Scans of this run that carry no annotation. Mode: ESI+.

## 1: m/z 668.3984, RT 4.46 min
86.0979:33
163.0395:29
199.1809:12
231.0983:8
284.1248:11
312.1196:33
329.1737:8
397.2084:73
398.2108:16
425.2039:100
426.2056:25
510.2946:8
538.2874:49
539.2895:13

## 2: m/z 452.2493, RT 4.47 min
110.0719:100
111.0734:12
120.0827:6
156.0785:6
163.0402:8
198.1522:9
227.1145:23
261.1285:7
335.2068:6
352.1204:8
363.1998:7
449.2105:10
450.1666:9
452.2513:19

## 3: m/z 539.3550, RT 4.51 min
86.0974:100
163.0387:24
183.0797:12
199.1785:21
267.0815:12
268.1650:33
296.1607:63
297.1679:11
381.2548:43
382.2527:10
409.2434:53
410.2483:18
536.1853:10
537.2309:15

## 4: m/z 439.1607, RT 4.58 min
135.0429:11
137.0620:5
145.0294:14
163.0398:100
164.0417:10
436.1794:7
437.1651:4

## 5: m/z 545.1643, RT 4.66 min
86.0991:7
110.0692:5
120.0813:7
145.0299:6
148.0520:11
163.0392:19
163.0725:10
177.0546:8
189.0536:10
191.0701:100
192.0750:18
207.0657:6
255.0649:6
543.2374:9

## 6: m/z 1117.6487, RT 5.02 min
247.1186:22
285.1841:8
390.2427:4
428.2166:7
489.3049:7
590.3515:6
671.4138:8
687.3240:5
689.4269:8
760.4593:16
761.4623:11
873.5583:11
874.5535:8
1117.6499:100

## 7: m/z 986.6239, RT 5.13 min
120.0828:4
163.0395:5
227.1035:3
229.1530:2
230.1146:2
392.2496:3
983.4068:2
984.3176:3
984.5407:2
986.6312:100

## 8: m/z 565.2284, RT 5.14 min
120.0817:76
121.0838:11
146.0591:11
159.0911:25
160.0957:7
163.0385:6
186.0775:9
188.0712:100
189.0736:16
205.0960:17
231.1150:8
409.1297:6
449.2683:9
562.1729:6

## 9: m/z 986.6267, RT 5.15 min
120.0792:10
136.0749:5
159.0949:4
163.0369:11
184.1071:4
377.1471:5
984.3577:5
986.6277:100

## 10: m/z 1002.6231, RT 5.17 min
86.0979:4
101.0718:3
120.0809:3
136.0751:3
180.1024:4
183.1508:4
293.1871:4
364.2645:2
392.2525:4
663.4064:5
760.4568:3
999.4887:2
1000.4647:4
1002.6212:100

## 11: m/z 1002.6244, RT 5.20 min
152.1080:2
390.2422:3
461.3076:1
489.3123:2
572.3429:2
590.3562:5
591.3625:1
671.4099:2
689.4261:3
760.4606:6
761.4563:2
873.5395:2
874.5488:1
1002.6237:100

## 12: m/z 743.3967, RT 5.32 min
70.0662:15
86.0968:6
183.1491:75
184.1536:7
211.1443:49
219.1357:9
281.1505:83
282.1539:12
298.1785:5
316.1873:100
317.1901:25
428.2191:20
429.2213:11
525.2682:10

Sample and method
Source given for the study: food metagenome
Acquired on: maXis
Extract: ethanol
Method: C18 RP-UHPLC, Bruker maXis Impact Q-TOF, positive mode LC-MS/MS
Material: food and beverage
Title: Global Foodomics dataset 3500
MassIVE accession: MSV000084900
